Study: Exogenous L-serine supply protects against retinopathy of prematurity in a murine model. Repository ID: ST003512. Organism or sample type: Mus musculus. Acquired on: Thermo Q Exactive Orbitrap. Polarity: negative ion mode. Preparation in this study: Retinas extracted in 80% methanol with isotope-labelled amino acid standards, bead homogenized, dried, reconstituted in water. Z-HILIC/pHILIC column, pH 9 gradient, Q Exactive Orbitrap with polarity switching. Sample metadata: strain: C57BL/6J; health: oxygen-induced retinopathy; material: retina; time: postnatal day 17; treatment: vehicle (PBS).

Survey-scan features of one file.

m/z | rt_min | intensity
174.945 | 13.46 | 2.7e5
311.167 | 13.46 | 2.3e5
194.904 | 13.46 | 1.2e5
172.956 | 13.46 | 1.1e5
116.927 | 13.49 | 1.3e5
175.023 | 13.53 | 5.7e5
205.034 | 13.53 | 2.6e5
157.013 | 13.53 | 1.6e5
182.057 | 13.60 | 8.7e5
244.058 | 13.60 | 5.4e5
611.143 | 13.67 | 4.7e6
305.067 | 13.67 | 1.5e6
306.065 | 13.67 | 1.1e5
190.970 | 13.70 | 1.1e5
191.066 | 13.72 | 1.1e5
87.007 | 13.75 | 1.3e5
191.018 | 13.77 | 1.5e7
179.055 | 13.77 | 3.0e6
111.007 | 13.77 | 1.6e6
173.008 | 13.77 | 2.4e5
161.044 | 13.77 | 1.9e5
225.098 | 13.81 | 9.9e5
442.016 | 13.81 | 3.9e5
124.006 | 13.81 | 3.0e5
96.959 | 13.81 | 2.0e5
85.028 | 13.81 | 1.2e5
241.058 | 13.83 | 1.3e5
221.059 | 13.85 | 3.0e5
114.935 | 13.94 | 2.0e5
174.945 | 14.24 | 2.1e5
129.018 | 14.38 | 1.4e5
85.028 | 14.38 | 1.4e5
106.040 | 14.61 | 5.6e5
107.035 | 14.61 | 2.1e5
195.904 | 14.63 | 1.5e5
117.927 | 14.63 | 1.3e5
116.927 | 14.65 | 1.3e6
194.904 | 14.65 | 1.1e6
112.050 | 14.72 | 2.0e5
230.528 | 14.83 | 6.7e5
462.066 | 14.83 | 4.7e5
535.083 | 14.86 | 2.5e5
112.936 | 14.97 | 2.9e6
114.932 | 14.97 | 2.4e5
173.956 | 15.44 | 1.2e5
172.956 | 15.46 | 1.4e6
154.946 | 15.46 | 7.5e5
232.923 | 15.46 | 1.6e5
196.993 | 15.46 | 1.5e5
320.061 | 15.60 | 1.4e7
302.051 | 15.60 | 7.8e6
240.050 | 15.60 | 2.3e6
110.023 | 15.60 | 1.1e6
216.050 | 15.60 | 4.1e5
419.986 | 15.60 | 3.5e5
159.526 | 15.60 | 2.8e5
641.130 | 15.60 | 2.6e5
284.040 | 15.60 | 2.5e5
128.034 | 15.60 | 2.1e5
172.060 | 15.60 | 1.7e5
196.060 | 15.60 | 1.5e5
663.112 | 15.60 | 1.3e5
342.043 | 15.68 | 2.8e5
114.935 | 15.68 | 2.1e5
124.006 | 15.95 | 1.5e5
196.993 | 16.30 | 2.2e5
154.946 | 16.41 | 1.1e6
174.953 | 16.41 | 1.1e5
172.956 | 16.44 | 2.0e6
232.923 | 16.44 | 2.9e5
166.982 | 16.46 | 2.1e5
173.956 | 16.48 | 1.8e5
191.018 | 16.62 | 1.8e6
111.007 | 16.62 | 1.6e5
260.872 | 16.65 | 5.1e5
238.890 | 16.67 | 1.4e7
158.924 | 16.67 | 5.6e5
316.868 | 16.69 | 8.0e5
394.845 | 16.69 | 2.3e5
118.941 | 16.69 | 2.2e5
298.857 | 16.69 | 2.2e5
376.834 | 16.69 | 1.4e5
96.959 | 16.71 | 5.8e5
311.167 | 16.71 | 5.7e5
325.183 | 16.71 | 5.0e5
339.199 | 16.71 | 3.5e5
297.152 | 16.71 | 2.3e5
78.958 | 16.76 | 3.1e5
174.945 | 16.80 | 4.9e5
234.912 | 16.82 | 2.5e5
252.923 | 16.85 | 2.0e5
124.006 | 17.17 | 6.3e5
105.935 | 17.40 | 2.9e5
194.867 | 17.61 | 1.1e5
292.890 | 17.77 | 1.2e5
238.890 | 18.11 | 1.6e5
95.979 | 18.20 | 1.8e5
196.993 | 18.22 | 4.1e5
166.982 | 18.35 | 3.6e5
155.945 | 18.43 | 1.3e5
174.953 | 18.52 | 1.6e5
154.946 | 18.54 | 1.5e6
172.956 | 18.56 | 2.8e6
173.956 | 18.67 | 2.6e5
238.890 | 18.78 | 1.3e5
272.882 | 19.23 | 1.4e5
116.927 | 19.25 | 1.9e6
194.904 | 19.25 | 1.7e6
117.927 | 19.25 | 1.9e5
195.904 | 19.44 | 2.3e5
106.040 | 19.51 | 4.7e5
107.035 | 19.51 | 1.5e5
90.970 | 20.06 | 1.8e5
131.081 | 20.45 | 1.6e5
232.923 | 20.47 | 4.1e5
162.959 | 21.35 | 1.2e5
160.948 | 21.84 | 8.5e5
292.826 | 21.84 | 1.1e5
116.958 | 21.86 | 2.9e6
236.860 | 21.86 | 1.1e6
198.904 | 21.86 | 5.3e5
154.914 | 21.86 | 3.1e5
72.968 | 21.89 | 4.0e5
358.798 | 21.91 | 1.8e5
220.886 | 21.93 | 3.3e6
95.984 | 21.93 | 7.8e5
276.852 | 21.93 | 6.4e5
222.884 | 21.93 | 4.2e5
398.790 | 21.93 | 1.3e5
194.906 | 21.96 | 2.8e5
139.974 | 22.01 | 4.4e5
144.974 | 22.06 | 3.5e5
204.912 | 22.09 | 6.3e6
188.938 | 22.09 | 3.1e6
122.966 | 22.09 | 3.1e6
100.984 | 22.09 | 2.0e6
294.902 | 22.09 | 1.4e6
334.895 | 22.09 | 1.4e6
166.956 | 22.09 | 6.8e5
400.866 | 22.09 | 6.3e5
272.920 | 22.09 | 1.4e5
363.858 | 22.09 | 1.3e5
162.958 | 22.11 | 9.7e6
228.930 | 22.11 | 5.7e6
244.904 | 22.11 | 5.3e6
178.933 | 22.11 | 3.5e6
310.876 | 22.11 | 3.0e6
350.869 | 22.11 | 2.0e6
140.977 | 22.11 | 1.5e6
416.840 | 22.11 | 1.3e6
366.842 | 22.11 | 1.3e6
268.923 | 22.11 | 1.3e6
432.814 | 22.11 | 9.2e5
184.966 | 22.11 | 8.2e5
206.948 | 22.11 | 5.0e5
456.833 | 22.11 | 4.9e5
284.897 | 22.11 | 4.8e5
472.807 | 22.11 | 3.9e5
200.940 | 22.11 | 3.1e5
80.010 | 22.11 | 2.9e5
96.987 | 22.11 | 2.8e5
440.859 | 22.11 | 2.3e5
288.894 | 22.11 | 2.2e5
538.779 | 22.11 | 2.1e5
522.805 | 22.11 | 2.1e5
488.781 | 22.11 | 1.9e5
202.951 | 22.11 | 1.6e5
554.752 | 22.11 | 1.4e5
355.871 | 22.11 | 1.3e5
424.827 | 22.11 | 1.3e5
156.951 | 22.13 | 4.2e5
206.910 | 22.13 | 3.9e5
205.915 | 22.15 | 1.3e5
260.878 | 22.17 | 2.2e6
138.940 | 22.17 | 2.0e6
326.850 | 22.17 | 1.6e6
382.817 | 22.17 | 4.3e5
448.788 | 22.17 | 3.6e5
140.938 | 22.17 | 1.2e5
342.824 | 22.19 | 5.9e5
262.877 | 22.19 | 2.9e5
304.868 | 22.19 | 1.5e5
464.762 | 22.19 | 1.3e5
182.930 | 22.21 | 9.8e5
236.860 | 22.28 | 6.9e5
358.798 | 22.28 | 1.3e5
278.850 | 22.28 | 1.1e5
154.914 | 22.30 | 2.4e5
145.097 | 22.41 | 1.5e6
153.111 | 22.45 | 1.6e5
131.081 | 22.61 | 2.0e5
173.103 | 22.63 | 6.9e5
183.111 | 22.66 | 2.5e5
114.935 | 22.97 | 1.4e5
114.935 | 23.18 | 1.4e5
194.904 | 25.21 | 1.5e5
76.969 | 26.57 | 8.8e5
114.935 | 27.42 | 1.1e5
